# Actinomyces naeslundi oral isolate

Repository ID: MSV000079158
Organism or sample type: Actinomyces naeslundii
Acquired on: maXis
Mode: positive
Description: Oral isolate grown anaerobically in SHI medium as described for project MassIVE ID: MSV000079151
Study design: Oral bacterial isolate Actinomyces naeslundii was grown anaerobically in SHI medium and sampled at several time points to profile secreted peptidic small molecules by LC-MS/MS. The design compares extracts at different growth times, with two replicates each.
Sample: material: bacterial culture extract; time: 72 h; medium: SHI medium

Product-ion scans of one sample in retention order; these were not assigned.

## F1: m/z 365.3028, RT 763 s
{96.0913, 43}
{101.0404, 37}
{117.0699, 34}
{124.0753, 50}
{135.1176, 32}
{143.0856, 30}
{145.1010, 39}
{149.0202, 53}
{158.9675, 43}
{159.1184, 40}
{165.1646, 38}
{173.1257, 29}
{184.0786, 18}
{184.8871, 46}
{184.9096, 21}
{185.0828, 40}
{192.9377, 54}
{199.1375, 39}
{203.0546, 37}
{227.9474, 46}
{260.9486, 35}
{261.2558, 48}
{264.2672, 34}
{303.2636, 18}
{306.2863, 27}
{309.2190, 29}
{323.2399, 39}
{323.2900, 32}
{325.1785, 27}
{335.1845, 37}
{341.1425, 33}
{363.2010, 32}
{363.2494, 111}
{363.2961, 24}
{363.7057, 22}
{365.3022, 1000}

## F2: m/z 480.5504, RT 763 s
{65.9300, 133}
{107.9689, 74}
{116.0542, 121}
{118.0496, 65}
{125.1083, 101}
{140.1442, 99}
{155.0304, 69}
{158.9628, 68}
{163.1452, 86}
{172.1151, 69}
{195.1194, 85}
{206.0775, 75}
{211.1480, 88}
{228.2811, 108}
{232.9261, 97}
{236.0284, 71}
{240.2697, 68}
{242.2891, 81}
{243.2837, 75}
{254.2791, 83}
{256.2939, 62}
{257.2103, 82}
{263.1586, 89}
{285.0759, 62}
{292.0739, 78}
{349.1545, 76}
{350.3045, 74}
{381.3264, 68}
{404.9217, 89}
{439.1319, 129}
{441.1259, 208}
{442.1274, 65}
{477.3274, 72}
{478.3356, 211}
{478.4381, 119}
{480.5462, 1000}

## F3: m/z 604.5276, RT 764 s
{116.0493, 111}
{150.1290, 105}
{162.0489, 90}
{177.0441, 94}
{215.0905, 74}
{216.9186, 88}
{226.9479, 95}
{234.9625, 128}
{261.1093, 80}
{263.2361, 132}
{270.9803, 74}
{282.0931, 82}
{282.2846, 141}
{308.2958, 88}
{309.9824, 74}
{312.2395, 124}
{321.2374, 88}
{322.2352, 69}
{323.2584, 86}
{337.1293, 118}
{349.3590, 103}
{373.1754, 82}
{396.9043, 92}
{421.3277, 80}
{432.9635, 109}
{456.1281, 130}
{470.9574, 94}
{472.7471, 107}
{513.1424, 94}
{533.9150, 84}
{557.8978, 76}
{561.7308, 76}
{581.9898, 118}
{601.0063, 116}
{602.5092, 443}
{604.5217, 1000}

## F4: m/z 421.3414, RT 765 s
{107.0486, 226}
{108.0496, 101}
{134.9974, 88}
{137.1284, 88}
{172.1139, 107}
{173.1179, 109}
{179.0358, 105}
{184.0825, 105}
{204.0829, 93}
{215.1752, 109}
{226.2110, 101}
{226.9540, 109}
{229.1600, 117}
{238.8959, 80}
{243.2093, 97}
{245.1904, 111}
{254.2518, 234}
{264.2769, 101}
{264.8661, 121}
{270.9804, 80}
{291.2175, 68}
{297.2216, 89}
{299.9974, 78}
{308.9496, 91}
{310.3085, 195}
{339.1642, 103}
{377.9850, 97}
{379.2668, 95}
{382.2415, 130}
{400.0774, 337}
{403.2895, 88}
{403.3414, 70}
{405.3383, 86}
{419.2697, 99}
{419.3530, 91}
{421.3383, 1000}

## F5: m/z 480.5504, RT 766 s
{107.9729, 48}
{116.0520, 141}
{130.0670, 37}
{135.0019, 40}
{140.1370, 69}
{167.0703, 49}
{172.1189, 41}
{173.1177, 37}
{175.9520, 44}
{184.8851, 32}
{185.9175, 43}
{200.2003, 52}
{203.1679, 37}
{205.0929, 49}
{217.1588, 41}
{224.1621, 44}
{239.9796, 37}
{255.2961, 41}
{256.2949, 40}
{287.0144, 47}
{310.8552, 37}
{313.2071, 35}
{382.0582, 47}
{420.2904, 37}
{439.1327, 95}
{440.1414, 76}
{441.1237, 34}
{441.2923, 38}
{442.1362, 38}
{443.2939, 34}
{477.3185, 34}
{477.4185, 41}
{478.2625, 31}
{478.3406, 42}
{478.4390, 86}
{480.5487, 1000}

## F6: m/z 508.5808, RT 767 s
{90.9814, 201}
{128.9504, 140}
{135.0070, 204}
{195.0942, 134}
{200.9444, 146}
{237.1853, 131}
{240.2640, 170}
{243.9389, 152}
{254.2860, 167}
{256.2949, 179}
{258.2773, 179}
{268.3004, 161}
{270.3220, 146}
{271.2292, 176}
{282.3102, 350}
{289.0071, 158}
{303.8112, 164}
{310.1784, 140}
{311.0412, 131}
{311.2975, 128}
{312.9606, 137}
{313.3656, 131}
{314.9977, 143}
{363.9331, 192}
{382.3228, 128}
{392.8819, 134}
{434.2976, 155}
{440.1401, 128}
{470.0807, 137}
{479.2554, 170}
{492.5298, 140}
{505.4395, 131}
{505.4745, 131}
{506.3223, 140}
{506.4572, 447}
{508.5786, 1000}

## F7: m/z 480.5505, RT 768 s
{116.0523, 118}
{123.1171, 44}
{128.9526, 45}
{172.1146, 94}
{174.1089, 53}
{184.8877, 45}
{200.9274, 40}
{216.9184, 67}
{242.2914, 44}
{256.2916, 61}
{259.2023, 43}
{295.0333, 45}
{309.2607, 55}
{310.1608, 45}
{311.2939, 37}
{320.8609, 50}
{406.3401, 54}
{419.8130, 46}
{438.2923, 49}
{439.1294, 134}
{440.1304, 42}
{441.1214, 88}
{441.2764, 47}
{462.5170, 55}
{466.5447, 40}
{477.3271, 46}
{477.4221, 51}
{477.8012, 71}
{478.2334, 49}
{478.3466, 95}
{478.4361, 83}
{478.8893, 39}
{480.5475, 1000}

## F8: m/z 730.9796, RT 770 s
{125.1371, 102}
{135.0019, 88}
{150.1261, 91}
{184.0732, 638}
{191.1752, 78}
{270.9834, 107}
{296.2927, 90}
{325.2752, 116}
{328.3188, 84}
{337.1071, 95}
{348.9125, 86}
{378.3360, 1000}
{379.3317, 438}
{380.3423, 83}
{381.9727, 83}
{384.8408, 78}
{396.8960, 88}
{462.8939, 76}
{481.9430, 84}
{549.4729, 78}
{553.4641, 95}
{563.1982, 90}
{589.5521, 284}
{590.5566, 148}
{591.5884, 184}
{592.5901, 188}
{638.3510, 93}
{660.5953, 121}
{723.2900, 91}
{727.4460, 129}
{727.5367, 86}
{728.0077, 79}
{728.4661, 135}
{728.5572, 110}
{729.3723, 93}
{730.9778, 286}

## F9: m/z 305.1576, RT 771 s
{124.9969, 154}
{135.0065, 97}
{163.1451, 47}
{177.1632, 103}
{245.0655, 94}
{303.1498, 94}
{303.2184, 103}
{305.1548, 1000}

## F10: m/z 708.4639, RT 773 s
{174.9565, 69}
{175.1240, 71}
{178.0676, 57}
{184.0736, 117}
{197.9762, 50}
{226.9537, 61}
{242.9235, 74}
{260.9489, 55}
{287.8950, 45}
{294.2715, 49}
{323.2896, 50}
{333.9392, 57}
{338.3455, 97}
{339.3323, 45}
{350.3081, 154}
{351.2546, 60}
{352.9089, 51}
{356.3527, 335}
{357.3577, 204}
{362.9200, 63}
{378.3320, 65}
{379.2896, 53}
{379.3322, 57}
{386.9791, 50}
{445.1939, 62}
{471.1036, 45}
{480.3451, 54}
{574.8595, 54}
{662.8733, 47}
{678.3185, 50}
{697.4272, 49}
{704.5961, 47}
{705.5088, 46}
{705.5865, 77}
{706.2266, 65}
{708.4576, 1000}

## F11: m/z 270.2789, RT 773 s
{95.0968, 112}
{131.0835, 69}
{143.0831, 82}
{145.1041, 108}
{157.1012, 95}
{158.9902, 103}
{171.1177, 95}
{187.0045, 132}
{188.9965, 67}
{199.1513, 84}
{200.0285, 88}
{201.9951, 93}
{205.0900, 108}
{211.1507, 62}
{213.1641, 103}
{216.1774, 108}
{226.1778, 75}
{227.1456, 91}
{270.2782, 1000}

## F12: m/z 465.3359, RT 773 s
{128.0592, 59}
{128.1426, 68}
{135.0088, 86}
{158.9651, 57}
{172.1110, 46}
{183.1868, 92}
{190.1309, 67}
{208.0103, 53}
{214.2505, 51}
{242.2881, 53}
{243.9389, 48}
{254.1646, 64}
{260.9451, 58}
{264.9078, 60}
{270.9833, 78}
{296.8958, 55}
{311.2944, 65}
{361.8062, 57}
{365.2364, 53}
{378.3387, 49}
{379.3051, 65}
{379.8712, 51}
{423.2617, 67}
{423.3272, 51}
{425.3318, 55}
{426.3175, 47}
{436.2323, 58}
{447.3128, 49}
{462.4039, 48}
{462.5598, 62}
{462.8594, 54}
{463.1678, 48}
{463.3163, 58}
{463.3976, 136}
{463.5105, 81}
{465.3295, 1000}

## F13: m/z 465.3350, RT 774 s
{116.0492, 202}
{122.0705, 209}
{154.1567, 198}
{167.9976, 175}
{183.1815, 134}
{190.9248, 157}
{200.9612, 157}
{206.1002, 183}
{228.9518, 198}
{230.2546, 276}
{242.2819, 123}
{260.9515, 179}
{275.1203, 149}
{285.2469, 175}
{318.1360, 134}
{332.1595, 131}
{378.2902, 164}
{406.4364, 168}
{423.2576, 157}
{425.2498, 164}
{427.3248, 179}
{438.3798, 160}
{443.2896, 198}
{448.3236, 205}
{451.1598, 157}
{462.3244, 119}
{462.4956, 168}
{463.3088, 172}
{463.3241, 213}
{463.3987, 422}
{465.3318, 1000}

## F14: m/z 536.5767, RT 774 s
{130.1646, 118}
{172.1147, 142}
{204.0880, 104}
{236.9646, 128}
{238.1855, 106}
{245.0872, 128}
{264.9208, 104}
{265.9649, 130}
{270.3154, 97}
{270.9801, 126}
{282.2839, 275}
{283.2624, 208}
{284.2878, 300}
{286.3101, 128}
{299.2977, 126}
{315.3344, 99}
{318.2070, 94}
{328.3151, 118}
{329.2064, 104}
{340.3523, 126}
{373.3826, 92}
{378.2477, 99}
{401.3170, 97}
{450.3359, 152}
{456.3019, 138}
{477.9926, 138}
{490.8218, 114}
{492.9626, 114}
{495.3458, 94}
{496.3575, 106}
{497.2447, 118}
{497.4001, 109}
{498.2082, 94}
{534.2364, 157}
{534.5036, 196}
{536.5718, 1000}

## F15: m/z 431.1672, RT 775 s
{116.0511, 82}
{172.1155, 239}
{204.0868, 56}
{226.9517, 37}
{227.0771, 866}
{228.0801, 77}
{229.0738, 98}
{245.0886, 114}
{431.1655, 1000}

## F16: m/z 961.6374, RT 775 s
{172.1161, 175}
{227.0768, 340}
{245.0897, 80}
{431.1649, 1000}
{432.1677, 155}
{433.1620, 204}
{434.1656, 44}
{553.4576, 74}

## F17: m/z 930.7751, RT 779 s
{116.0544, 138}
{172.1157, 179}
{175.1178, 63}
{214.1128, 48}
{226.9507, 115}
{227.0758, 50}
{270.9827, 52}
{294.9370, 50}
{334.0115, 75}
{409.1821, 127}
{431.1666, 59}
{432.1891, 57}
{438.1591, 51}
{448.1383, 47}
{473.8380, 54}
{494.5815, 49}
{506.4649, 50}
{516.0899, 54}
{517.0797, 73}
{517.1218, 62}
{518.0895, 60}
{519.0783, 84}
{520.0846, 59}
{520.5488, 62}
{521.5934, 59}
{522.6009, 1000}
{523.6041, 362}
{524.5884, 137}
{559.5585, 49}
{658.8226, 51}
{662.8439, 58}
{693.4977, 64}
{806.6976, 50}
{836.7039, 83}
{923.6669, 80}
{928.4877, 48}

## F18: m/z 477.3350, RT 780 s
{107.0515, 286}
{116.0482, 157}
{128.9505, 135}
{134.9969, 159}
{136.0051, 107}
{137.1308, 157}
{147.0792, 184}
{149.0650, 209}
{155.0155, 124}
{156.1375, 151}
{163.1070, 124}
{172.1183, 275}
{176.0551, 110}
{216.9215, 140}
{228.2660, 157}
{238.0537, 118}
{253.1727, 121}
{270.9762, 360}
{271.0328, 173}
{276.1747, 148}
{310.3096, 363}
{327.2238, 168}
{327.2993, 184}
{330.1644, 132}
{419.3480, 181}
{421.3563, 165}
{437.3059, 143}
{443.7302, 110}
{455.3549, 129}
{460.0853, 124}
{474.3841, 162}
{474.4107, 272}
{475.0986, 544}
{475.3195, 599}
{475.3816, 247}
{477.3340, 1000}

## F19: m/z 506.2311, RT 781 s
{116.0525, 118}
{136.1095, 123}
{137.0631, 142}
{172.1158, 308}
{172.9888, 393}
{174.9820, 106}
{184.8879, 104}
{216.9098, 104}
{226.2289, 171}
{226.9449, 99}
{284.3303, 125}
{302.1419, 198}
{303.1492, 96}
{304.1549, 104}
{310.3083, 125}
{369.8802, 111}
{384.8058, 101}
{437.0603, 108}
{437.3141, 128}
{450.1336, 94}
{459.1167, 118}
{465.3551, 135}
{467.3450, 135}
{481.8384, 130}
{484.8705, 118}
{488.5190, 96}
{490.3330, 96}
{503.0757, 101}
{503.4418, 96}
{504.3306, 125}
{504.4418, 1000}
{506.2266, 974}

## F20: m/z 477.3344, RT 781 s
{107.9647, 78}
{108.0537, 119}
{116.0472, 91}
{121.0634, 78}
{128.1472, 95}
{132.9931, 104}
{135.0050, 108}
{144.1421, 93}
{149.0586, 297}
{156.1474, 75}
{158.9627, 76}
{163.1062, 90}
{163.1477, 98}
{164.1176, 76}
{174.1121, 106}
{178.1660, 75}
{202.9695, 103}
{216.9273, 75}
{217.1883, 76}
{242.2945, 106}
{255.1461, 101}
{265.1446, 75}
{270.9956, 93}
{300.9943, 104}
{310.3171, 91}
{323.2792, 86}
{381.2225, 93}
{390.1807, 76}
{429.4012, 88}
{435.2879, 80}
{459.3342, 76}
{474.1030, 129}
{474.4072, 76}
{475.1128, 232}
{475.3203, 330}
{477.3342, 1000}

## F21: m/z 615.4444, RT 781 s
{135.0013, 256}
{137.1167, 137}
{150.1310, 142}
{174.0828, 116}
{226.8999, 102}
{255.2256, 114}
{282.9561, 140}
{295.0493, 135}
{308.9565, 123}
{329.2536, 111}
{331.1667, 154}
{333.2888, 118}
{336.9263, 244}
{343.2261, 114}
{344.9427, 123}
{362.7839, 154}
{364.8983, 192}
{405.3061, 140}
{412.8532, 102}
{423.9420, 140}
{467.3450, 102}
{481.2095, 118}
{488.8490, 118}
{506.2639, 118}
{549.8651, 130}
{554.5558, 118}
{558.1622, 142}
{558.3726, 104}
{573.4130, 137}
{578.4566, 109}
{612.5510, 135}
{613.4646, 104}
{613.5065, 121}
{613.5410, 211}
{613.6548, 133}
{615.4435, 1000}

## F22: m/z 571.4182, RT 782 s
{116.0493, 97}
{135.0054, 111}
{150.1272, 57}
{158.9652, 57}
{172.1137, 46}
{184.9879, 54}
{191.0569, 63}
{200.9532, 49}
{206.0985, 50}
{210.1744, 69}
{255.2096, 50}
{256.2662, 62}
{260.0747, 53}
{312.3320, 60}
{337.2826, 40}
{340.3157, 48}
{376.1876, 59}
{413.4235, 43}
{432.8680, 103}
{439.2513, 63}
{464.5138, 47}
{466.6781, 35}
{471.1125, 46}
{504.4405, 40}
{506.2408, 50}
{527.4229, 39}
{529.4355, 44}
{531.3701, 38}
{531.4481, 50}
{533.2894, 46}
{568.3486, 49}
{568.4466, 42}
{568.5684, 74}
{569.3359, 59}
{569.4448, 299}
{571.4158, 1000}

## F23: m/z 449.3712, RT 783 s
{109.0988, 120}
{133.0986, 109}
{135.0158, 97}
{137.1306, 88}
{140.0640, 92}
{158.9677, 62}
{165.1338, 76}
{167.9954, 522}
{169.9898, 65}
{175.1478, 95}
{215.0086, 99}
{244.0509, 108}
{245.2275, 111}
{263.2295, 92}
{270.9867, 106}
{296.8617, 69}
{310.3077, 102}
{311.9264, 78}
{317.9977, 69}
{324.2315, 72}
{341.2322, 95}
{359.2481, 71}
{380.9543, 58}
{381.2806, 67}
{384.7471, 63}
{389.2808, 72}
{391.2112, 56}
{405.3179, 86}
{407.3197, 71}
{408.3164, 72}
{424.1262, 71}
{427.3538, 90}
{446.3118, 88}
{447.2835, 155}
{447.3302, 388}
{449.3697, 1000}

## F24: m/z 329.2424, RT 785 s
{111.1140, 58}
{135.0020, 70}
{158.9628, 54}
{175.9601, 59}
{200.9558, 41}
{206.1804, 63}
{217.8722, 46}
{227.1743, 79}
{227.2028, 32}
{261.1286, 80}
{266.9657, 55}
{268.2778, 44}
{269.2272, 80}
{285.2775, 54}
{286.2882, 54}
{286.3258, 108}
{286.9842, 39}
{288.3310, 71}
{289.1595, 43}
{299.8939, 41}
{304.2903, 53}
{326.6947, 48}
{327.1445, 50}
{327.2256, 61}
{327.2561, 53}
{327.7027, 41}
{329.2424, 1000}

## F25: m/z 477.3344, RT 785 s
{107.0451, 141}
{107.9668, 95}
{116.0515, 102}
{136.1142, 211}
{150.0616, 148}
{163.1106, 209}
{167.0704, 116}
{167.9926, 127}
{172.1189, 111}
{173.0786, 130}
{176.1370, 105}
{191.1395, 116}
{195.1055, 148}
{217.1033, 102}
{227.0708, 111}
{242.2821, 139}
{267.1706, 120}
{275.1305, 130}
{285.1497, 120}
{347.8392, 125}
{416.9720, 120}
{430.3255, 107}
{433.2990, 102}
{433.3487, 109}
{435.3478, 130}
{443.1601, 118}
{451.3378, 98}
{459.3228, 102}
{459.3982, 102}
{474.3981, 173}
{474.5489, 98}
{474.8090, 105}
{475.0981, 111}
{475.3226, 1000}
{475.4057, 130}
{477.3310, 896}

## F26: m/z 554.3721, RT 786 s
{158.9614, 49}
{200.9519, 36}
{216.9305, 35}
{226.9510, 44}
{236.9221, 34}
{270.9739, 45}
{298.3004, 39}
{311.3014, 38}
{318.0087, 35}
{339.1129, 38}
{424.7990, 34}
{436.4699, 44}
{487.9564, 34}
{511.3903, 33}
{514.4160, 36}
{516.4343, 45}
{518.3492, 35}
{535.5673, 36}
{539.7621, 38}
{551.3177, 34}
{551.3629, 58}
{551.4385, 41}
{551.6292, 140}
{552.2653, 36}
{552.3649, 47}
{552.4575, 64}
{552.5486, 92}
{552.6193, 32}
{552.7906, 58}
{554.3701, 1000}

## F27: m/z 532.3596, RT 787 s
{107.0506, 38}
{110.1073, 29}
{128.1450, 23}
{135.0112, 34}
{149.0616, 27}
{167.0524, 24}
{174.1327, 23}
{177.1130, 40}
{205.1215, 22}
{226.9479, 23}
{270.9869, 22}
{273.1830, 23}
{275.1899, 27}
{312.3274, 27}
{328.9432, 23}
{329.2428, 24}
{350.3082, 24}
{419.3584, 57}
{439.1306, 25}
{462.3419, 23}
{463.1939, 23}
{465.2198, 48}
{493.3299, 27}
{493.8207, 32}
{530.3249, 24}
{530.3635, 24}
{530.4719, 43}
{530.5276, 35}
{532.3575, 1000}

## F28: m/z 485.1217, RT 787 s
{116.0543, 115}
{117.0549, 65}
{129.0545, 62}
{133.0826, 78}
{150.1285, 155}
{151.0396, 57}
{151.1326, 61}
{156.1425, 52}
{158.9603, 55}
{172.1150, 271}
{186.1321, 132}
{187.1392, 78}
{188.1468, 56}
{204.0939, 53}
{220.9439, 59}
{228.1848, 56}
{228.2209, 55}
{234.0360, 55}
{243.9889, 72}
{283.0532, 64}
{300.2904, 68}
{328.3118, 60}
{364.3170, 59}
{417.2281, 55}
{423.3153, 58}
{439.3523, 66}
{440.3470, 54}
{444.3214, 61}
{445.3395, 94}
{458.1961, 56}
{466.3732, 57}
{482.4543, 98}
{482.5312, 198}
{483.3604, 179}
{483.5271, 206}
{485.1230, 1000}

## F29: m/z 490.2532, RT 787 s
{116.0579, 115}
{120.0473, 130}
{129.9831, 111}
{130.0739, 124}
{142.1587, 141}
{150.1291, 136}
{155.0948, 122}
{156.1748, 122}
{172.1190, 156}
{204.0853, 104}
{205.0845, 111}
{216.9244, 188}
{218.1543, 117}
{218.9163, 132}
{226.0972, 132}
{226.9525, 215}
{242.2821, 115}
{270.9783, 128}
{284.9851, 107}
{310.8309, 115}
{320.2448, 113}
{355.9553, 113}
{362.1019, 109}
{381.3275, 124}
{400.3174, 104}
{411.1769, 104}
{431.3582, 115}
{447.3209, 107}
{447.3728, 209}
{447.4312, 132}
{448.3788, 132}
{487.1138, 149}
{487.8199, 109}
{488.1295, 168}
{488.4269, 113}
{490.2506, 1000}

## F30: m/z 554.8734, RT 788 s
{123.1128, 521}
{150.1234, 670}
{172.1112, 734}
{173.0786, 543}
{191.1010, 702}
{192.0045, 649}
{239.9551, 521}
{260.2097, 788}
{266.1469, 457}
{269.2305, 532}
{311.2802, 596}
{352.9015, 436}
{354.8973, 415}
{421.8997, 681}
{442.3854, 436}
{471.2295, 585}
{490.2581, 500}
{492.5612, 479}
{511.3586, 490}
{513.1769, 543}
{513.3137, 436}
{515.4125, 926}
{517.4069, 510}
{517.4538, 490}
{532.3388, 500}
{546.9802, 436}
{551.4904, 500}
{551.6293, 596}
{551.6682, 521}
{552.1449, 628}
{552.3226, 426}
{552.4250, 543}
{552.4709, 457}
{552.5483, 968}
{553.3053, 670}
{554.8741, 1000}

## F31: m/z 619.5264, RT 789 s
{150.1271, 188}
{229.9178, 106}
{240.1987, 91}
{250.9735, 113}
{264.2654, 131}
{288.9232, 108}
{289.9453, 151}
{290.9270, 102}
{309.9494, 140}
{311.9423, 131}
{323.2592, 197}
{324.2640, 114}
{331.9561, 129}
{333.9501, 88}
{351.9579, 201}
{353.9514, 228}
{373.9571, 150}
{391.9810, 84}
{393.9726, 330}
{411.9791, 95}
{413.9697, 202}
{414.9791, 104}
{415.9687, 140}
{436.0048, 97}
{455.9862, 178}
{475.9874, 192}
{477.9901, 242}
{519.9814, 104}
{540.0043, 394}
{541.0034, 90}
{558.0192, 192}
{559.0119, 119}
{581.4449, 94}
{617.3876, 95}
{617.4675, 108}
{619.5250, 1000}

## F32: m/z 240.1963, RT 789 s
{107.0877, 104}
{109.1051, 92}
{135.1176, 85}
{137.0958, 69}
{152.1030, 87}
{153.1578, 94}
{172.0851, 110}
{173.0812, 62}
{174.0959, 88}
{181.1602, 170}
{182.1622, 124}
{197.1708, 71}
{198.1081, 57}
{210.1226, 57}
{225.1407, 120}
{226.1511, 134}
{240.1946, 1000}

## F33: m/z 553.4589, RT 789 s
{135.1315, 151}
{140.1418, 196}
{152.1324, 138}
{175.0347, 141}
{179.1849, 159}
{191.1753, 138}
{216.1337, 188}
{224.1623, 130}
{226.9463, 159}
{255.1176, 165}
{256.1836, 162}
{267.1143, 149}
{280.8910, 165}
{284.9045, 227}
{298.3416, 157}
{318.0050, 138}
{325.2180, 165}
{330.0703, 136}
{352.9064, 157}
{353.9232, 144}
{376.3205, 165}
{440.8129, 128}
{458.2941, 146}
{464.5312, 133}
{466.2915, 128}
{482.3759, 165}
{492.5516, 198}
{511.3948, 149}
{513.5572, 177}
{516.6920, 175}
{550.4732, 141}
{550.5304, 316}
{550.6273, 762}
{551.3615, 154}
{551.6291, 671}
{553.4576, 1000}

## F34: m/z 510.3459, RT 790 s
{125.1283, 55}
{136.0027, 76}
{172.1153, 60}
{214.0643, 51}
{268.2980, 71}
{270.3136, 82}
{282.3153, 149}
{286.3171, 67}
{299.9973, 54}
{302.8097, 61}
{315.0033, 59}
{341.1718, 56}
{341.2086, 67}
{369.2107, 59}
{383.3199, 53}
{398.8215, 53}
{438.5052, 55}
{442.3393, 56}
{453.2805, 55}
{467.4138, 52}
{469.3481, 70}
{471.1062, 63}
{471.3504, 52}
{488.2376, 71}
{490.3903, 52}
{493.5546, 83}
{494.5506, 51}
{507.4796, 51}
{507.8229, 52}
{508.2940, 52}
{508.3451, 54}
{508.3903, 119}
{508.4830, 199}
{508.5789, 713}
{510.3432, 1000}

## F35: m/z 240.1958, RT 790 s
{95.0814, 70}
{139.1165, 65}
{181.1523, 75}
{182.1810, 90}
{195.1277, 63}
{211.1219, 79}
{214.1284, 66}
{223.1889, 71}
{240.1960, 1000}

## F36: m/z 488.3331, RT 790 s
{116.0536, 47}
{117.0678, 33}
{137.0492, 42}
{149.0139, 37}
{174.9478, 38}
{200.9458, 35}
{216.9186, 94}
{226.9525, 82}
{235.0326, 35}
{236.9373, 35}
{265.1673, 42}
{265.9554, 36}
{267.9649, 36}
{311.2380, 35}
{333.2743, 35}
{347.1751, 52}
{352.8977, 59}
{412.3642, 37}
{421.3031, 49}
{429.3476, 43}
{431.3474, 39}
{441.3855, 59}
{444.1830, 42}
{445.3018, 45}
{445.3329, 47}
{445.3875, 35}
{446.3343, 49}
{447.3304, 66}
{448.3240, 67}
{451.3040, 45}
{477.1406, 36}
{479.3864, 36}
{486.1224, 37}
{486.3632, 63}
{486.4890, 53}
{488.3326, 1000}

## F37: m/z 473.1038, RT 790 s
{116.0532, 171}
{117.0598, 80}
{118.0517, 76}
{135.0002, 223}
{135.1060, 74}
{150.1335, 70}
{162.0412, 68}
{165.9559, 57}
{167.0241, 102}
{172.1136, 531}
{175.1216, 101}
{200.9492, 125}
{203.1624, 75}
{209.1256, 59}
{221.9864, 92}
{223.1265, 58}
{234.0360, 58}
{235.9122, 75}
{252.8783, 72}
{253.0049, 61}
{270.9757, 182}
{288.0349, 75}
{306.2723, 75}
{326.2164, 61}
{350.0773, 70}
{390.2358, 59}
{429.1826, 61}
{445.4421, 59}
{470.3852, 85}
{471.1033, 1000}
{471.2469, 70}
{471.2829, 72}
{471.3365, 114}
{471.4196, 85}
{471.4766, 96}
{473.1010, 689}

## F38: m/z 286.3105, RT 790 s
{148.9386, 93}
{177.1050, 48}
{189.0514, 84}
{197.2071, 54}
{201.0348, 98}
{217.0827, 64}
{218.9163, 65}
{227.1938, 89}
{237.1119, 47}
{270.1259, 86}
{270.2110, 68}
{278.1294, 65}
{282.7586, 50}
{284.2930, 222}
{286.3099, 1000}

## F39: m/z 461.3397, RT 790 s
{107.9647, 106}
{158.9602, 89}
{189.0459, 89}
{190.0652, 131}
{200.9501, 63}
{209.1314, 97}
{226.8190, 53}
{226.9514, 103}
{256.1995, 59}
{258.2071, 80}
{265.9489, 87}
{266.1826, 86}
{268.2680, 68}
{299.9973, 84}
{300.8942, 114}
{324.9309, 122}
{357.1428, 89}
{376.8443, 118}
{391.3098, 106}
{392.3340, 67}
{413.8770, 105}
{418.3427, 61}
{421.2827, 70}
{425.2173, 80}
{443.3445, 97}
{444.2836, 86}
{458.3491, 125}
{458.4693, 84}
{459.2660, 103}
{459.3199, 399}
{459.3898, 363}
{459.4779, 101}
{461.3383, 1000}

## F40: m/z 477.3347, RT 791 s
{116.0518, 70}
{133.0987, 60}
{143.9630, 67}
{147.0405, 74}
{149.0576, 67}
{163.8551, 91}
{169.0661, 120}
{172.1138, 60}
{173.1257, 84}
{188.1030, 86}
{236.9189, 64}
{252.0497, 60}
{263.9889, 60}
{268.0312, 123}
{270.9756, 142}
{275.0457, 110}
{325.1820, 74}
{341.0505, 60}
{342.8685, 65}
{414.1604, 59}
{432.2348, 63}
{434.2771, 58}
{435.3249, 65}
{435.3639, 68}
{457.3274, 70}
{458.2088, 58}
{462.3504, 69}
{474.0960, 104}
{474.3996, 96}
{474.4404, 153}
{475.0961, 105}
{475.1906, 88}
{475.3237, 319}
{475.3991, 123}
{477.3317, 1000}
